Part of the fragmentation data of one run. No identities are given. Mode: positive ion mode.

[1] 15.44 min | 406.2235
| m/z | rel. int. |
|---|---|
| 144.0817 | 65 |
| 172.9783 | 65 |
| 205.9187 | 74 |
| 211.0708 | 60 |
| 232.1219 | 59 |
| 237.9274 | 59 |
| 265.8791 | 96 |
| 311.1515 | 75 |
| 335.8777 | 81 |
| 348.4003 | 62 |
| 357.8674 | 65 |
| 358.7560 | 82 |
| 368.8789 | 91 |
| 374.0062 | 65 |
| 374.8683 | 74 |
| 383.0767 | 63 |
| 383.9608 | 100 |
| 387.1007 | 71 |
| 387.9895 | 68 |
| 391.1654 | 72 |
| 403.7070 | 85 |
| 404.1824 | 60 |

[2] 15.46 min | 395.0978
| m/z | rel. int. |
|---|---|
| 196.1226 | 63 |
| 204.9862 | 68 |
| 225.8943 | 60 |
| 254.1001 | 57 |
| 297.9963 | 54 |
| 320.0622 | 80 |
| 320.8561 | 64 |
| 320.8811 | 76 |
| 322.8615 | 75 |
| 324.3607 | 60 |
| 330.1065 | 57 |
| 336.8733 | 100 |
| 344.9226 | 63 |
| 346.1278 | 61 |
| 354.8859 | 56 |
| 356.8840 | 57 |
| 361.8966 | 61 |
| 361.9307 | 59 |
| 370.9310 | 66 |
| 372.8945 | 55 |
| 379.0615 | 56 |
| 381.2720 | 68 |

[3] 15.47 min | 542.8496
| m/z | rel. int. |
|---|---|
| 137.0781 | 43 |
| 215.1441 | 44 |
| 321.2161 | 38 |
| 353.0559 | 47 |
| 392.8385 | 47 |
| 423.7791 | 43 |
| 439.3348 | 44 |
| 446.8490 | 41 |
| 480.4878 | 42 |
| 491.4689 | 37 |
| 495.1044 | 40 |
| 498.4879 | 63 |
| 498.9950 | 76 |
| 499.4808 | 50 |
| 501.8052 | 41 |
| 504.4820 | 49 |
| 507.5016 | 100 |
| 507.9994 | 35 |
| 508.5330 | 39 |
| 521.2781 | 37 |
| 523.4700 | 37 |
| 540.6684 | 47 |

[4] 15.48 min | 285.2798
| m/z | rel. int. |
|---|---|
| 122.1000 | 41 |
| 157.1172 | 34 |
| 158.9274 | 31 |
| 159.9848 | 36 |
| 179.0495 | 32 |
| 206.8842 | 39 |
| 216.9404 | 33 |
| 219.2094 | 35 |
| 239.9376 | 32 |
| 240.9399 | 39 |
| 242.8980 | 35 |
| 244.9390 | 33 |
| 260.0345 | 32 |
| 260.9131 | 68 |
| 261.9045 | 37 |
| 262.9313 | 41 |
| 264.9130 | 31 |
| 267.9122 | 35 |
| 269.9120 | 66 |
| 270.9265 | 39 |
| 276.9236 | 36 |
| 285.2791 | 100 |

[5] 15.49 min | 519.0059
| m/z | rel. int. |
|---|---|
| 101.8626 | 19 |
| 175.0297 | 19 |
| 208.1104 | 20 |
| 216.1137 | 18 |
| 264.9098 | 19 |
| 341.1098 | 20 |
| 373.0522 | 19 |
| 416.8470 | 18 |
| 420.1509 | 26 |
| 439.8142 | 19 |
| 451.4865 | 21 |
| 453.9960 | 22 |
| 456.3766 | 27 |
| 458.1799 | 27 |
| 480.4854 | 40 |
| 498.4928 | 48 |
| 500.7940 | 19 |
| 504.8168 | 18 |
| 507.4924 | 100 |
| 507.9767 | 18 |
| 508.4834 | 24 |
| 510.0319 | 21 |

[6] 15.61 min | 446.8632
| m/z | rel. int. |
|---|---|
| 176.1526 | 53 |
| 182.0536 | 49 |
| 236.9862 | 48 |
| 263.9235 | 60 |
| 282.9001 | 59 |
| 303.0648 | 46 |
| 344.0920 | 77 |
| 349.8678 | 50 |
| 351.8871 | 46 |
| 365.0363 | 57 |
| 365.8158 | 58 |
| 388.3378 | 56 |
| 389.8914 | 59 |
| 402.3007 | 46 |
| 403.8501 | 59 |
| 406.3801 | 65 |
| 413.8841 | 49 |
| 426.8104 | 48 |
| 428.8664 | 100 |
| 432.8472 | 81 |
| 440.4779 | 55 |
| 445.2243 | 47 |

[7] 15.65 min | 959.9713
| m/z | rel. int. |
|---|---|
| 110.0339 | 9 |
| 139.0342 | 8 |
| 142.0855 | 8 |
| 168.0720 | 8 |
| 177.0539 | 19 |
| 181.0486 | 21 |
| 207.0646 | 10 |
| 272.0797 | 8 |
| 307.1191 | 12 |
| 308.1342 | 9 |
| 582.1801 | 9 |
| 673.0663 | 8 |
| 732.8582 | 9 |
| 763.6615 | 8 |
| 803.3419 | 14 |
| 846.8264 | 9 |
| 858.6807 | 10 |
| 883.4875 | 10 |
| 892.3716 | 7 |
| 908.7616 | 7 |
| 923.0092 | 10 |
| 959.9641 | 100 |

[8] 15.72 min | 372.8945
| m/z | rel. int. |
|---|---|
| 109.9692 | 28 |
| 161.0837 | 23 |
| 194.0891 | 24 |
| 197.0821 | 23 |
| 230.9263 | 29 |
| 249.0717 | 34 |
| 257.1148 | 23 |
| 277.9376 | 27 |
| 318.8656 | 25 |
| 319.8620 | 26 |
| 329.8899 | 31 |
| 330.2549 | 23 |
| 336.8671 | 33 |
| 350.3444 | 24 |
| 350.8695 | 23 |
| 352.9178 | 23 |
| 354.8899 | 100 |
| 355.8857 | 58 |
| 362.1341 | 24 |
| 368.8924 | 25 |
| 370.7398 | 27 |
| 372.8912 | 43 |

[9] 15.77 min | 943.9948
| m/z | rel. int. |
|---|---|
| 163.0282 | 16 |
| 271.0702 | 15 |
| 337.1470 | 14 |
| 495.1708 | 13 |
| 499.1133 | 19 |
| 509.1746 | 14 |
| 529.1500 | 14 |
| 551.1895 | 14 |
| 552.1238 | 16 |
| 698.7035 | 15 |
| 742.9778 | 15 |
| 820.8328 | 19 |
| 833.5377 | 21 |
| 833.7100 | 15 |
| 862.4031 | 23 |
| 867.2227 | 17 |
| 888.9644 | 14 |
| 890.8215 | 15 |
| 901.3240 | 15 |
| 925.4519 | 27 |
| 933.9240 | 18 |
| 943.9908 | 100 |

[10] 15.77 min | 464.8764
| m/z | rel. int. |
|---|---|
| 152.1732 | 54 |
| 251.9141 | 53 |
| 303.0490 | 77 |
| 331.0938 | 52 |
| 335.0394 | 53 |
| 338.8839 | 64 |
| 340.9007 | 55 |
| 341.2423 | 61 |
| 350.8618 | 52 |
| 356.8142 | 52 |
| 368.8883 | 100 |
| 375.8196 | 64 |
| 382.1775 | 54 |
| 385.1343 | 63 |
| 388.9651 | 62 |
| 394.8871 | 71 |
| 398.9169 | 69 |
| 399.3302 | 56 |
| 418.1599 | 60 |
| 428.2703 | 74 |
| 449.3803 | 68 |
| 455.0182 | 65 |

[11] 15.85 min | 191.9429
| m/z | rel. int. |
|---|---|
| 67.0803 | 81 |
| 91.0225 | 45 |
| 105.9642 | 24 |
| 116.0561 | 57 |
| 116.9314 | 47 |
| 132.0875 | 61 |
| 135.0898 | 40 |
| 136.0509 | 68 |
| 146.9149 | 88 |
| 146.9752 | 59 |
| 152.9442 | 49 |
| 152.9578 | 60 |
| 154.9460 | 49 |
| 162.9825 | 100 |
| 163.9896 | 60 |
| 167.0577 | 81 |
| 170.9621 | 91 |
| 173.0201 | 45 |
| 186.9570 | 84 |
| 190.1226 | 45 |
| 191.9434 | 65 |

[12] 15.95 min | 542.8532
| m/z | rel. int. |
|---|---|
| 166.0872 | 29 |
| 182.8380 | 30 |
| 228.1419 | 26 |
| 312.3099 | 30 |
| 378.8408 | 26 |
| 392.8281 | 37 |
| 446.9255 | 36 |
| 457.8311 | 27 |
| 464.8737 | 34 |
| 465.8719 | 37 |
| 466.2962 | 27 |
| 481.5150 | 28 |
| 496.1893 | 29 |
| 498.4833 | 62 |
| 498.9944 | 26 |
| 507.4962 | 100 |
| 508.2280 | 29 |
| 508.4881 | 42 |
| 511.2456 | 28 |
| 514.9670 | 35 |
| 516.5118 | 60 |
| 519.5312 | 28 |

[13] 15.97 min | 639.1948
| m/z | rel. int. |
|---|---|
| 145.0285 | 27 |
| 145.0500 | 27 |
| 182.0643 | 30 |
| 186.1040 | 25 |
| 265.1495 | 29 |
| 331.0815 | 100 |
| 353.0297 | 25 |
| 392.8370 | 40 |
| 395.1440 | 32 |
| 428.8488 | 27 |
| 429.8564 | 27 |
| 464.8740 | 30 |
| 497.7988 | 27 |
| 514.8813 | 27 |
| 537.7910 | 28 |
| 551.6285 | 28 |
| 579.7521 | 30 |
| 587.7361 | 27 |
| 604.7239 | 34 |
| 612.8014 | 28 |
| 628.7679 | 35 |
| 637.2549 | 28 |

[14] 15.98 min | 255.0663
| m/z | rel. int. |
|---|---|
| 53.9525 | 10 |
| 130.9902 | 11 |
| 156.9786 | 9 |
| 158.9303 | 9 |
| 163.9641 | 10 |
| 176.9379 | 9 |
| 183.0640 | 11 |
| 185.9026 | 10 |
| 198.9292 | 26 |
| 200.9260 | 9 |
| 201.1863 | 16 |
| 203.9056 | 9 |
| 216.9410 | 50 |
| 217.9422 | 9 |
| 222.9208 | 9 |
| 224.9298 | 12 |
| 232.9212 | 14 |
| 234.9503 | 100 |
| 235.0825 | 10 |
| 235.9492 | 33 |
| 236.9541 | 21 |
| 252.9633 | 15 |

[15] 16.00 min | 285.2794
| m/z | rel. int. |
|---|---|
| 89.0598 | 33 |
| 92.8629 | 38 |
| 139.1093 | 50 |
| 149.1340 | 29 |
| 185.0745 | 31 |
| 188.1829 | 29 |
| 201.0670 | 27 |
| 209.0471 | 36 |
| 219.2186 | 29 |
| 223.0190 | 32 |
| 224.9389 | 31 |
| 229.9542 | 32 |
| 244.0520 | 30 |
| 244.9381 | 33 |
| 246.9043 | 30 |
| 251.9044 | 32 |
| 252.9065 | 35 |
| 253.0583 | 28 |
| 262.9236 | 30 |
| 264.0175 | 27 |
| 275.9055 | 31 |
| 285.2784 | 100 |

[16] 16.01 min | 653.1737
| m/z | rel. int. |
|---|---|
| 243.9815 | 17 |
| 244.1245 | 17 |
| 271.2636 | 15 |
| 279.8110 | 15 |
| 315.0685 | 14 |
| 321.6871 | 18 |
| 331.0792 | 100 |
| 332.0865 | 37 |
| 344.8232 | 17 |
| 392.8152 | 15 |
| 418.0912 | 20 |
| 449.8024 | 18 |
| 488.4536 | 18 |
| 505.3584 | 17 |
| 515.7893 | 16 |
| 537.1552 | 22 |
| 540.7105 | 17 |
| 620.1304 | 17 |
| 625.8742 | 15 |
| 627.7565 | 20 |
| 636.0510 | 15 |
| 653.1667 | 46 |

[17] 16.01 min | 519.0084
| m/z | rel. int. |
|---|---|
| 51.0546 | 40 |
| 107.8790 | 44 |
| 126.0213 | 47 |
| 255.0707 | 75 |
| 378.1718 | 45 |
| 379.8251 | 50 |
| 390.3867 | 44 |
| 393.9750 | 40 |
| 421.8002 | 39 |
| 465.7943 | 39 |
| 471.3094 | 49 |
| 475.8281 | 56 |
| 479.8323 | 39 |
| 480.4718 | 49 |
| 492.8107 | 41 |
| 498.5030 | 100 |
| 498.6961 | 40 |
| 501.8303 | 48 |
| 507.4914 | 87 |
| 510.1944 | 52 |
| 511.1697 | 45 |
| 517.4937 | 58 |

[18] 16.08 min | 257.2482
| m/z | rel. int. |
|---|---|
| 60.9071 | 33 |
| 92.9243 | 26 |
| 159.1384 | 31 |
| 163.9591 | 28 |
| 173.9501 | 32 |
| 187.1720 | 34 |
| 188.0410 | 36 |
| 188.9859 | 23 |
| 190.9460 | 31 |
| 195.9168 | 36 |
| 198.9214 | 31 |
| 199.9345 | 27 |
| 200.9315 | 25 |
| 207.1363 | 32 |
| 207.9013 | 33 |
| 214.9201 | 32 |
| 216.9405 | 28 |
| 233.9314 | 25 |
| 234.9536 | 100 |
| 236.9435 | 25 |
| 254.9453 | 27 |
| 257.2470 | 59 |

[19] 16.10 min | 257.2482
| m/z | rel. int. |
|---|---|
| 102.9819 | 32 |
| 103.0781 | 30 |
| 182.0724 | 29 |
| 183.9020 | 31 |
| 191.9449 | 29 |
| 198.9210 | 46 |
| 200.9456 | 25 |
| 209.0458 | 30 |
| 212.9165 | 66 |
| 215.9180 | 27 |
| 216.9414 | 36 |
| 217.9511 | 38 |
| 218.9146 | 30 |
| 219.2096 | 27 |
| 221.0717 | 32 |
| 223.9228 | 25 |
| 230.9357 | 25 |
| 231.9248 | 50 |
| 234.9495 | 100 |
| 236.9159 | 24 |
| 248.9430 | 28 |
| 252.9498 | 36 |

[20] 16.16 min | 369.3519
| m/z | rel. int. |
|---|---|
| 96.9825 | 33 |
| 101.0515 | 33 |
| 105.0694 | 36 |
| 140.0917 | 46 |
| 147.1184 | 34 |
| 191.1385 | 42 |
| 239.0485 | 41 |
| 267.9067 | 43 |
| 284.9649 | 37 |
| 294.0478 | 38 |
| 300.9016 | 33 |
| 311.1866 | 37 |
| 313.0349 | 43 |
| 313.7003 | 45 |
| 321.0205 | 38 |
| 331.2065 | 34 |
| 331.8837 | 42 |
| 338.9503 | 32 |
| 346.8684 | 34 |
| 354.8864 | 100 |
| 359.2459 | 34 |
| 367.2159 | 51 |

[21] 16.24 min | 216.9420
| m/z | rel. int. |
|---|---|
| 105.0694 | 41 |
| 107.0892 | 42 |
| 124.9897 | 46 |
| 134.9397 | 42 |
| 136.9735 | 56 |
| 146.9142 | 50 |
| 154.0956 | 57 |
| 156.9979 | 50 |
| 158.9352 | 42 |
| 162.9243 | 43 |
| 164.1077 | 45 |
| 164.9335 | 59 |
| 167.0321 | 40 |
| 175.0142 | 56 |
| 179.9959 | 48 |
| 184.9610 | 58 |
| 191.9395 | 42 |
| 193.9397 | 46 |
| 194.9242 | 41 |
| 197.0180 | 56 |
| 200.9442 | 100 |
| 214.9490 | 71 |

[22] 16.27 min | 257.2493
| m/z | rel. int. |
|---|---|
| 116.0090 | 26 |
| 133.9733 | 28 |
| 157.1051 | 27 |
| 164.1630 | 34 |
| 185.0042 | 29 |
| 190.9213 | 35 |
| 196.9119 | 32 |
| 197.0822 | 28 |
| 198.9272 | 28 |
| 200.9233 | 29 |
| 212.9271 | 41 |
| 213.9151 | 36 |
| 216.9295 | 29 |
| 234.9491 | 100 |
| 234.9943 | 29 |
| 236.9336 | 31 |
| 236.9551 | 28 |
| 237.2315 | 28 |
| 237.9519 | 34 |
| 241.9107 | 28 |
| 245.0172 | 28 |
| 250.9588 | 31 |

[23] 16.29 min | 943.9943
| m/z | rel. int. |
|---|---|
| 151.0419 | 24 |
| 159.0330 | 24 |
| 281.1334 | 20 |
| 334.0829 | 18 |
| 445.1911 | 23 |
| 577.1382 | 27 |
| 633.1751 | 28 |
| 644.3900 | 19 |
| 666.7556 | 19 |
| 683.7490 | 21 |
| 773.6706 | 20 |
| 778.6965 | 15 |
| 786.8376 | 19 |
| 845.6931 | 26 |
| 848.3036 | 30 |
| 848.6860 | 21 |
| 849.6124 | 16 |
| 884.9492 | 29 |
| 887.1279 | 20 |
| 940.8364 | 16 |
| 941.5076 | 24 |
| 943.9925 | 100 |

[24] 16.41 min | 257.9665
| m/z | rel. int. |
|---|---|
| 93.0643 | 25 |
| 105.0694 | 29 |
| 140.9203 | 29 |
| 145.1006 | 30 |
| 152.9571 | 26 |
| 153.1268 | 32 |
| 158.9267 | 32 |
| 174.0735 | 27 |
| 177.0700 | 35 |
| 177.1653 | 29 |
| 198.9252 | 90 |
| 203.9143 | 33 |
| 214.9140 | 28 |
| 216.9277 | 43 |
| 224.9331 | 27 |
| 230.9282 | 27 |
| 232.9317 | 43 |
| 234.9496 | 100 |
| 235.9544 | 25 |
| 245.0609 | 28 |
| 251.9239 | 31 |
| 252.9572 | 59 |

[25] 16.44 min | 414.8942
| m/z | rel. int. |
|---|---|
| 109.0639 | 45 |
| 177.1679 | 43 |
| 207.0620 | 55 |
| 234.1262 | 46 |
| 269.9158 | 52 |
| 298.9073 | 54 |
| 299.8950 | 43 |
| 330.8915 | 51 |
| 332.8663 | 43 |
| 332.9497 | 60 |
| 337.3994 | 54 |
| 346.8650 | 70 |
| 356.8996 | 62 |
| 358.8652 | 43 |
| 369.8662 | 50 |
| 372.9107 | 51 |
| 378.8684 | 100 |
| 382.8625 | 49 |
| 394.8402 | 51 |
| 396.8584 | 43 |
| 399.3744 | 56 |
| 407.8494 | 59 |

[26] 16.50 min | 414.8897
| m/z | rel. int. |
|---|---|
| 199.1426 | 60 |
| 250.0395 | 58 |
| 251.0407 | 48 |
| 282.9037 | 56 |
| 293.8703 | 58 |
| 297.0978 | 56 |
| 302.8782 | 56 |
| 316.9070 | 45 |
| 330.8625 | 63 |
| 333.8831 | 64 |
| 342.7838 | 64 |
| 347.8733 | 54 |
| 357.0063 | 53 |
| 368.8964 | 47 |
| 371.8859 | 47 |
| 375.9434 | 53 |
| 379.8407 | 55 |
| 389.8408 | 62 |
| 391.8934 | 100 |
| 395.3739 | 54 |
| 397.3736 | 63 |
| 413.2212 | 60 |

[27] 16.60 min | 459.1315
| m/z | rel. int. |
|---|---|
| 92.9473 | 9 |
| 134.1160 | 8 |
| 166.0900 | 10 |
| 225.0463 | 9 |
| 251.0941 | 9 |
| 255.0657 | 100 |
| 256.0662 | 40 |
| 261.0108 | 8 |
| 290.9589 | 9 |
| 314.1441 | 8 |
| 326.8517 | 11 |
| 335.0251 | 10 |
| 341.8784 | 14 |
| 364.7820 | 10 |
| 365.0670 | 9 |
| 382.8663 | 9 |
| 390.3788 | 10 |
| 390.7994 | 11 |
| 398.8426 | 9 |
| 421.4693 | 10 |
| 437.8648 | 9 |
| 459.1286 | 20 |

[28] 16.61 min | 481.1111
| m/z | rel. int. |
|---|---|
| 151.0712 | 56 |
| 255.0683 | 65 |
| 292.8278 | 68 |
| 359.9434 | 98 |
| 361.3863 | 58 |
| 362.7904 | 55 |
| 366.8591 | 68 |
| 370.8279 | 80 |
| 386.3456 | 65 |
| 394.1921 | 67 |
| 399.8354 | 74 |
| 408.8339 | 62 |
| 413.9977 | 56 |
| 423.0797 | 67 |
| 423.9392 | 62 |
| 428.5135 | 94 |
| 431.4872 | 68 |
| 434.9273 | 100 |
| 435.8383 | 59 |
| 446.8628 | 59 |
| 474.0898 | 56 |
| 481.1076 | 98 |

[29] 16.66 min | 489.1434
| m/z | rel. int. |
|---|---|
| 163.0766 | 36 |
| 255.0588 | 33 |
| 285.0770 | 68 |
| 286.0773 | 42 |
| 295.7349 | 33 |
| 332.8684 | 34 |
| 350.8805 | 45 |
| 355.3359 | 42 |
| 368.8788 | 46 |
| 375.8200 | 41 |
| 387.8171 | 37 |
| 409.2283 | 36 |
| 410.8442 | 85 |
| 428.8464 | 100 |
| 429.8599 | 43 |
| 437.1993 | 38 |
| 437.9774 | 34 |
| 439.7941 | 40 |
| 446.8694 | 86 |
| 464.8787 | 47 |
| 465.8975 | 40 |
| 481.7383 | 38 |

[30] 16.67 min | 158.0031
| m/z | rel. int. |
|---|---|
| 45.0382 | 15 |
| 97.9541 | 15 |
| 106.9634 | 19 |
| 106.9925 | 23 |
| 110.0152 | 16 |
| 116.9750 | 18 |
| 118.9299 | 14 |
| 124.9746 | 56 |
| 125.0030 | 11 |
| 125.0964 | 13 |
| 125.9880 | 19 |
| 133.9549 | 20 |
| 133.9782 | 100 |
| 134.9443 | 11 |
| 142.9852 | 37 |
| 143.9767 | 16 |
| 145.0574 | 20 |
| 146.0388 | 21 |
| 148.0503 | 12 |
| 148.9786 | 17 |
| 152.9743 | 12 |
| 154.9907 | 16 |

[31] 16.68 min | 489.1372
| m/z | rel. int. |
|---|---|
| 95.0647 | 37 |
| 229.0834 | 35 |
| 255.9808 | 40 |
| 285.0750 | 100 |
| 286.0751 | 80 |
| 307.1961 | 37 |
| 331.0858 | 44 |
| 350.8958 | 36 |
| 396.8900 | 36 |
| 410.8280 | 36 |
| 417.2133 | 40 |
| 428.8539 | 68 |
| 429.8528 | 53 |
| 441.8027 | 39 |
| 443.2461 | 40 |
| 446.8643 | 56 |
| 447.9063 | 37 |
| 448.8654 | 67 |
| 462.9357 | 38 |
| 464.8936 | 37 |
| 470.9901 | 42 |
| 482.8696 | 78 |

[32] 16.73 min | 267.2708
| m/z | rel. int. |
|---|---|
| 49.0592 | 32 |
| 87.1146 | 33 |
| 173.0515 | 34 |
| 182.9484 | 36 |
| 183.0345 | 35 |
| 184.9122 | 36 |
| 185.9007 | 40 |
| 190.9212 | 42 |
| 191.9421 | 45 |
| 202.9177 | 40 |
| 212.9154 | 32 |
| 216.9422 | 100 |
| 221.9213 | 42 |
| 222.9299 | 44 |
| 230.9294 | 32 |
| 235.9587 | 35 |
| 236.9588 | 34 |
| 245.9520 | 42 |
| 246.1329 | 43 |
| 248.9636 | 35 |
| 256.9108 | 41 |
| 259.9194 | 33 |

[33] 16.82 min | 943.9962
| m/z | rel. int. |
|---|---|
| 246.0549 | 8 |
| 314.0841 | 5 |
| 341.1065 | 14 |
| 441.9403 | 3 |
| 531.1744 | 9 |
| 543.1642 | 10 |
| 603.8148 | 8 |
| 670.1852 | 15 |
| 679.1795 | 8 |
| 738.1447 | 6 |
| 767.6738 | 11 |
| 776.5995 | 6 |
| 784.5347 | 6 |
| 839.3652 | 4 |
| 839.4343 | 5 |
| 852.3224 | 5 |
| 871.5921 | 12 |
| 886.6594 | 13 |
| 889.9376 | 5 |
| 896.7264 | 10 |
| 940.4638 | 3 |
| 943.9897 | 100 |

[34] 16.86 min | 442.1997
| m/z | rel. int. |
|---|---|
| 133.0494 | 91 |
| 139.9527 | 69 |
| 149.9947 | 67 |
| 155.0797 | 71 |
| 184.0746 | 71 |
| 270.1215 | 67 |
| 308.9973 | 69 |
| 333.0838 | 78 |
| 352.8207 | 86 |
| 362.8472 | 84 |
| 362.8889 | 86 |
| 367.9761 | 72 |
| 380.8801 | 84 |
| 390.3513 | 90 |
| 395.1206 | 81 |
| 396.2165 | 76 |
| 411.3673 | 74 |
| 419.8375 | 78 |
| 422.8587 | 76 |
| 431.9334 | 100 |
| 440.0233 | 84 |
| 440.4113 | 69 |

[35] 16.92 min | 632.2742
| m/z | rel. int. |
|---|---|
| 238.0223 | 41 |
| 263.0616 | 51 |
| 270.1084 | 42 |
| 317.1830 | 55 |
| 365.1543 | 39 |
| 409.9646 | 42 |
| 467.8396 | 44 |
| 507.4753 | 49 |
| 528.8071 | 43 |
| 529.7864 | 68 |
| 531.0277 | 50 |
| 534.7789 | 46 |
| 538.6218 | 44 |
| 542.2307 | 84 |
| 543.7438 | 41 |
| 551.2339 | 45 |
| 564.7437 | 39 |
| 583.9236 | 43 |
| 585.7610 | 42 |
| 586.8061 | 51 |
| 596.4138 | 40 |
| 632.2780 | 100 |

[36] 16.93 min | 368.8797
| m/z | rel. int. |
|---|---|
| 98.9748 | 53 |
| 123.1640 | 48 |
| 147.1175 | 66 |
| 201.1177 | 62 |
| 209.0873 | 51 |
| 225.0552 | 57 |
| 233.9008 | 68 |
| 270.8869 | 49 |
| 282.0043 | 60 |
| 283.1076 | 52 |
| 295.7689 | 54 |
| 309.8825 | 55 |
| 314.8565 | 52 |
| 321.1235 | 51 |
| 330.1247 | 58 |
| 336.8777 | 62 |
| 341.2387 | 100 |
| 346.8499 | 53 |
| 350.8620 | 57 |
| 355.9808 | 65 |
| 367.2128 | 55 |
| 367.2591 | 52 |

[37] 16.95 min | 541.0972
| m/z | rel. int. |
|---|---|
| 254.1447 | 35 |
| 293.0413 | 37 |
| 318.9354 | 28 |
| 320.8813 | 28 |
| 394.8345 | 29 |
| 402.1458 | 31 |
| 420.8244 | 32 |
| 442.4716 | 36 |
| 454.9718 | 35 |
| 464.8785 | 50 |
| 471.9183 | 28 |
| 481.4892 | 28 |
| 496.5752 | 32 |
| 498.4930 | 79 |
| 499.1581 | 32 |
| 507.5031 | 100 |
| 508.0111 | 37 |
| 509.9930 | 43 |
| 514.5071 | 30 |
| 518.9968 | 42 |
| 539.2314 | 36 |
| 541.0930 | 43 |

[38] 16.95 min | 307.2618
| m/z | rel. int. |
|---|---|
| 136.0757 | 81 |
| 153.0220 | 62 |
| 154.0733 | 62 |
| 177.0487 | 65 |
| 196.8895 | 60 |
| 204.9066 | 63 |
| 232.8557 | 66 |
| 237.8781 | 91 |
| 245.8960 | 75 |
| 246.9074 | 79 |
| 252.9286 | 66 |
| 267.9130 | 100 |
| 268.9351 | 66 |
| 269.2788 | 72 |
| 269.9189 | 63 |
| 273.0814 | 66 |
| 277.0894 | 68 |
| 282.0879 | 90 |
| 284.9647 | 72 |
| 290.8932 | 76 |
| 292.8959 | 79 |
| 303.0651 | 60 |

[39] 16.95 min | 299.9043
| m/z | rel. int. |
|---|---|
| 98.9768 | 49 |
| 124.9897 | 59 |
| 151.0394 | 44 |
| 194.0725 | 40 |
| 194.9102 | 54 |
| 196.9035 | 51 |
| 219.0124 | 41 |
| 230.9384 | 40 |
| 239.2492 | 55 |
| 245.2226 | 40 |
| 252.9159 | 49 |
| 257.2487 | 100 |
| 258.2510 | 77 |
| 261.9306 | 44 |
| 268.0628 | 43 |
| 268.9558 | 42 |
| 269.9254 | 47 |
| 271.0624 | 95 |
| 275.2542 | 41 |
| 276.9378 | 40 |
| 280.9081 | 38 |
| 299.9022 | 41 |

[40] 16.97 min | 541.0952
| m/z | rel. int. |
|---|---|
| 95.0829 | 27 |
| 182.0591 | 24 |
| 207.0705 | 32 |
| 314.8673 | 25 |
| 368.8891 | 37 |
| 389.8369 | 32 |
| 428.5260 | 29 |
| 428.8573 | 27 |
| 430.8637 | 27 |
| 446.8608 | 37 |
| 453.9544 | 28 |
| 476.8036 | 25 |
| 480.1200 | 26 |
| 480.4818 | 27 |
| 489.4851 | 47 |
| 498.4861 | 46 |
| 498.9978 | 76 |
| 499.1049 | 26 |
| 499.5538 | 24 |
| 507.4999 | 59 |
| 508.4987 | 25 |
| 541.0955 | 100 |

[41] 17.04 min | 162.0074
| m/z | rel. int. |
|---|---|
| 88.9548 | 46 |
| 91.0511 | 38 |
| 97.9605 | 66 |
| 97.9743 | 44 |
| 99.0600 | 42 |
| 106.9615 | 51 |
| 115.9641 | 39 |
| 116.0712 | 43 |
| 116.9299 | 48 |
| 116.9701 | 38 |
| 124.9754 | 47 |
| 132.0054 | 54 |
| 133.9798 | 71 |
| 133.9921 | 64 |
| 134.9421 | 46 |
| 138.9594 | 49 |
| 141.0657 | 41 |
| 142.9881 | 100 |
| 145.1006 | 41 |
| 154.9635 | 52 |
| 156.9407 | 46 |
| 157.0179 | 50 |

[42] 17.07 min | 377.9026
| m/z | rel. int. |
|---|---|
| 119.0492 | 52 |
| 230.9324 | 63 |
| 239.0607 | 69 |
| 258.9264 | 61 |
| 271.0606 | 59 |
| 277.9079 | 51 |
| 298.9003 | 71 |
| 302.0135 | 67 |
| 314.9096 | 52 |
| 318.8787 | 51 |
| 322.8904 | 52 |
| 327.8737 | 58 |
| 329.7022 | 60 |
| 334.3193 | 53 |
| 336.8552 | 74 |
| 338.1596 | 56 |
| 341.2867 | 62 |
| 348.4076 | 62 |
| 350.8696 | 57 |
| 357.8861 | 100 |
| 359.8944 | 57 |
| 365.8808 | 53 |

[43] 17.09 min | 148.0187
| m/z | rel. int. |
|---|---|
| 105.9540 | 75 |
| 113.9955 | 49 |
| 115.0299 | 45 |
| 116.9836 | 48 |
| 123.9672 | 82 |
| 124.9784 | 26 |
| 125.9743 | 52 |
| 130.0071 | 100 |
| 131.9596 | 39 |
| 137.0107 | 38 |

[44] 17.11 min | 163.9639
| m/z | rel. int. |
|---|---|
| 70.8861 | 24 |
| 88.9471 | 23 |
| 115.9704 | 29 |
| 117.0739 | 30 |
| 119.0426 | 28 |
| 119.1034 | 30 |
| 124.0861 | 27 |
| 124.9699 | 60 |
| 125.9930 | 28 |
| 128.0526 | 29 |
| 133.9822 | 75 |
| 134.0035 | 24 |
| 136.9524 | 25 |
| 137.0538 | 60 |
| 140.0562 | 27 |
| 142.9831 | 100 |
| 143.9823 | 32 |
| 149.0635 | 62 |
| 151.0736 | 28 |
| 152.9668 | 25 |
| 154.9584 | 28 |
| 160.0730 | 31 |

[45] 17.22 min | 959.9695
| m/z | rel. int. |
|---|---|
| 149.0198 | 10 |
| 190.0455 | 11 |
| 371.1535 | 11 |
| 424.4881 | 12 |
| 430.1001 | 12 |
| 480.2593 | 13 |
| 519.3231 | 15 |
| 621.4336 | 11 |
| 684.7686 | 11 |
| 744.6979 | 13 |
| 747.1804 | 11 |
| 756.9821 | 14 |
| 778.1303 | 15 |
| 786.2462 | 10 |
| 787.8475 | 17 |
| 810.1441 | 13 |
| 826.4216 | 14 |
| 908.0189 | 10 |
| 909.0500 | 11 |
| 914.3829 | 12 |
| 930.7666 | 15 |
| 959.9677 | 100 |

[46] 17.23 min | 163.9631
| m/z | rel. int. |
|---|---|
| 106.9595 | 12 |
| 115.9683 | 20 |
| 116.9685 | 14 |
| 117.9644 | 20 |
| 118.0629 | 24 |
| 124.9741 | 24 |
| 128.0545 | 28 |
| 130.0020 | 16 |
| 130.0632 | 18 |
| 132.0761 | 22 |
| 133.9778 | 100 |
| 134.9974 | 27 |
| 137.0578 | 27 |
| 140.0234 | 20 |
| 140.0587 | 22 |
| 142.9833 | 69 |
| 144.1795 | 7 |
| 144.9975 | 20 |
| 147.0211 | 27 |
| 154.9683 | 21 |
| 161.9634 | 28 |

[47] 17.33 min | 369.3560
| m/z | rel. int. |
|---|---|
| 109.0015 | 89 |
| 158.9250 | 60 |
| 162.9444 | 60 |
| 165.9515 | 62 |
| 197.0429 | 59 |
| 204.1840 | 84 |
| 233.9068 | 75 |
| 241.1871 | 62 |
| 245.0107 | 89 |
| 273.2456 | 71 |
| 276.8576 | 82 |
| 293.8598 | 75 |
| 310.8846 | 63 |
| 329.3012 | 66 |
| 329.8846 | 82 |
| 338.0240 | 69 |
| 338.2252 | 70 |
| 341.2371 | 73 |
| 350.8623 | 63 |
| 354.8903 | 100 |
| 355.8681 | 77 |
| 367.2018 | 99 |

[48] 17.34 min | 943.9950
| m/z | rel. int. |
|---|---|
| 65.0563 | 14 |
| 136.0717 | 18 |
| 230.0837 | 18 |
| 287.1208 | 16 |
| 333.0728 | 17 |
| 455.9945 | 23 |
| 457.4185 | 17 |
| 475.2205 | 16 |
| 476.1661 | 15 |
| 589.7292 | 18 |
| 635.1229 | 16 |
| 694.6455 | 13 |
| 730.2276 | 20 |
| 773.0725 | 21 |
| 809.2607 | 14 |
| 816.2805 | 21 |
| 832.6881 | 22 |
| 852.1015 | 18 |
| 876.2662 | 15 |
| 878.8587 | 16 |
| 884.7708 | 14 |
| 943.9943 | 100 |

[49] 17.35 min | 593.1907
| m/z | rel. int. |
|---|---|
| 121.1000 | 12 |
| 223.0756 | 12 |
| 251.2642 | 12 |
| 285.0745 | 100 |
| 286.0837 | 11 |
| 341.3194 | 14 |
| 432.0572 | 15 |
| 441.9443 | 11 |
| 445.4425 | 17 |
| 447.1310 | 41 |
| 448.1879 | 13 |
| 458.7338 | 11 |
| 466.3350 | 13 |
| 494.2419 | 12 |
| 530.3494 | 13 |
| 534.7650 | 17 |
| 535.7175 | 14 |
| 537.4774 | 17 |
| 566.7682 | 14 |
| 575.6574 | 14 |
| 586.8589 | 12 |
| 593.1832 | 25 |

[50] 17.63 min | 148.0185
| m/z | rel. int. |
|---|---|
| 77.0917 | 39 |
| 105.9498 | 31 |
| 116.8824 | 25 |
| 117.9643 | 45 |
| 123.9621 | 53 |
| 130.0064 | 100 |
| 130.0246 | 38 |
| 131.9618 | 23 |
| 133.9649 | 35 |
| 134.0768 | 7 |
| 134.9395 | 19 |
| 138.0415 | 41 |
| 142.9818 | 39 |
| 146.1131 | 34 |

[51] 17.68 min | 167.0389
| m/z | rel. int. |
|---|---|
| 57.0191 | 41 |
| 120.9381 | 33 |
| 125.9564 | 54 |
| 125.9843 | 100 |
| 129.0738 | 28 |
| 133.9501 | 40 |
| 134.9395 | 29 |
| 139.1092 | 8 |
| 142.9830 | 28 |
| 144.0218 | 37 |
| 145.9810 | 45 |
| 152.9519 | 32 |
| 153.0897 | 31 |
| 155.0697 | 39 |
| 156.0446 | 9 |
| 156.1266 | 13 |
| 158.0661 | 6 |
| 167.0370 | 45 |

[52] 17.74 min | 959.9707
| m/z | rel. int. |
|---|---|
| 316.0754 | 21 |
| 446.1988 | 11 |
| 456.1605 | 13 |
| 497.3556 | 11 |
| 511.0527 | 13 |
| 601.0471 | 15 |
| 612.1127 | 15 |
| 647.0634 | 19 |
| 686.3569 | 10 |
| 709.1842 | 11 |
| 714.5013 | 13 |
| 784.6519 | 17 |
| 790.4288 | 21 |
| 817.8672 | 22 |
| 844.6751 | 13 |
| 845.6176 | 21 |
| 871.9741 | 10 |
| 884.1266 | 19 |
| 886.6241 | 13 |
| 916.6156 | 10 |
| 920.7994 | 15 |
| 959.9600 | 100 |

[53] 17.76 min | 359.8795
| m/z | rel. int. |
|---|---|
| 91.0548 | 60 |
| 168.9862 | 47 |
| 180.0652 | 63 |
| 224.1074 | 56 |
| 251.9079 | 49 |
| 255.0269 | 45 |
| 260.0252 | 67 |
| 272.8842 | 45 |
| 290.9622 | 55 |
| 300.9083 | 48 |
| 301.1430 | 81 |
| 302.9093 | 44 |
| 319.8738 | 44 |
| 320.8777 | 46 |
| 327.8823 | 100 |
| 329.3808 | 56 |
| 335.8702 | 63 |
| 338.9061 | 64 |
| 341.3123 | 55 |
| 342.2316 | 53 |
| 344.0922 | 55 |
| 348.0438 | 45 |

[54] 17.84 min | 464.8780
| m/z | rel. int. |
|---|---|
| 201.1658 | 31 |
| 300.8981 | 35 |
| 302.0204 | 28 |
| 319.8642 | 29 |
| 337.8964 | 29 |
| 350.4302 | 28 |
| 378.8762 | 33 |
| 386.0370 | 34 |
| 387.8524 | 36 |
| 387.9424 | 29 |
| 396.1494 | 28 |
| 419.1412 | 37 |
| 419.1697 | 44 |
| 424.8449 | 28 |
| 428.1474 | 41 |
| 431.3800 | 33 |
| 437.1995 | 33 |
| 440.1612 | 33 |
| 445.0486 | 32 |
| 460.2010 | 28 |
| 463.1866 | 100 |
| 464.8712 | 32 |

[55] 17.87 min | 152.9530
| m/z | rel. int. |
|---|---|
| 107.0831 | 38 |
| 116.9326 | 51 |
| 119.0428 | 38 |
| 125.9901 | 30 |
| 134.9415 | 100 |
| 135.9466 | 24 |
| 137.0551 | 28 |
| 139.0039 | 28 |
| 152.9532 | 34 |

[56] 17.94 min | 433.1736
| m/z | rel. int. |
|---|---|
| 177.0619 | 17 |
| 177.0910 | 14 |
| 212.9182 | 15 |
| 269.9221 | 17 |
| 300.8289 | 16 |
| 320.8741 | 19 |
| 334.9995 | 15 |
| 345.8172 | 16 |
| 345.8542 | 15 |
| 358.8574 | 15 |
| 361.3711 | 16 |
| 362.8320 | 16 |
| 367.9875 | 21 |
| 368.8885 | 23 |
| 374.4175 | 15 |
| 380.2747 | 16 |
| 382.4576 | 18 |
| 391.3578 | 18 |
| 402.8356 | 19 |
| 414.8431 | 18 |
| 431.3920 | 15 |
| 433.1772 | 100 |

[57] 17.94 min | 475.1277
| m/z | rel. int. |
|---|---|
| 145.0262 | 18 |
| 151.0125 | 17 |
| 172.1147 | 18 |
| 173.1142 | 15 |
| 195.1046 | 15 |
| 271.0581 | 100 |
| 283.8209 | 17 |
| 330.3813 | 22 |
| 379.8521 | 16 |
| 383.8280 | 16 |
| 385.8765 | 20 |
| 418.3391 | 17 |
| 422.8300 | 15 |
| 424.8200 | 15 |
| 427.8466 | 15 |
| 428.1786 | 19 |
| 428.8469 | 19 |
| 430.8882 | 15 |
| 434.0938 | 16 |
| 442.1368 | 19 |
| 458.8405 | 18 |
| 473.3137 | 20 |

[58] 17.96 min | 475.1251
| m/z | rel. int. |
|---|---|
| 145.0261 | 14 |
| 153.0504 | 14 |
| 253.0613 | 14 |
| 268.1375 | 14 |
| 271.0594 | 100 |
| 272.0637 | 21 |
| 273.0615 | 13 |
| 292.9263 | 18 |
| 343.3876 | 16 |
| 378.8679 | 20 |
| 380.4607 | 14 |
| 398.8573 | 17 |
| 413.8153 | 14 |
| 432.9175 | 15 |
| 436.3591 | 18 |
| 438.4806 | 16 |
| 441.1418 | 17 |
| 445.9842 | 14 |
| 451.1613 | 14 |
| 453.1787 | 16 |
| 473.3059 | 16 |
| 475.1214 | 28 |

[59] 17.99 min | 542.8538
| m/z | rel. int. |
|---|---|
| 118.9189 | 35 |
| 136.0740 | 33 |
| 350.8842 | 43 |
| 435.8233 | 32 |
| 444.4230 | 29 |
| 446.8668 | 46 |
| 454.3395 | 32 |
| 456.7465 | 31 |
| 457.2589 | 31 |
| 457.3163 | 30 |
| 464.8800 | 34 |
| 466.8651 | 33 |
| 482.2267 | 29 |
| 498.4949 | 100 |
| 498.9819 | 43 |
| 499.0510 | 30 |
| 507.5001 | 79 |
| 507.9998 | 81 |
| 508.2908 | 36 |
| 509.0219 | 34 |
| 514.7775 | 32 |
| 519.0281 | 34 |

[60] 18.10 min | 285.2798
| m/z | rel. int. |
|---|---|
| 114.9616 | 49 |
| 145.0501 | 59 |
| 173.9290 | 49 |
| 183.0775 | 49 |
| 206.8860 | 53 |
| 209.2138 | 47 |
| 212.9501 | 47 |
| 232.9314 | 62 |
| 234.9509 | 56 |
| 242.8985 | 100 |
| 243.9192 | 50 |
| 249.7312 | 48 |
| 252.9024 | 49 |
| 253.9100 | 45 |
| 255.0935 | 51 |
| 258.9404 | 46 |
| 260.9137 | 73 |
| 265.2403 | 48 |
| 269.9140 | 68 |
| 270.9059 | 45 |
| 271.9256 | 59 |
| 285.2786 | 88 |

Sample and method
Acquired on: maXis
Material: plant feed
Dose: 2 mg per 100 uL
Run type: medium control
Title: Autism MIA mouse model 20140808
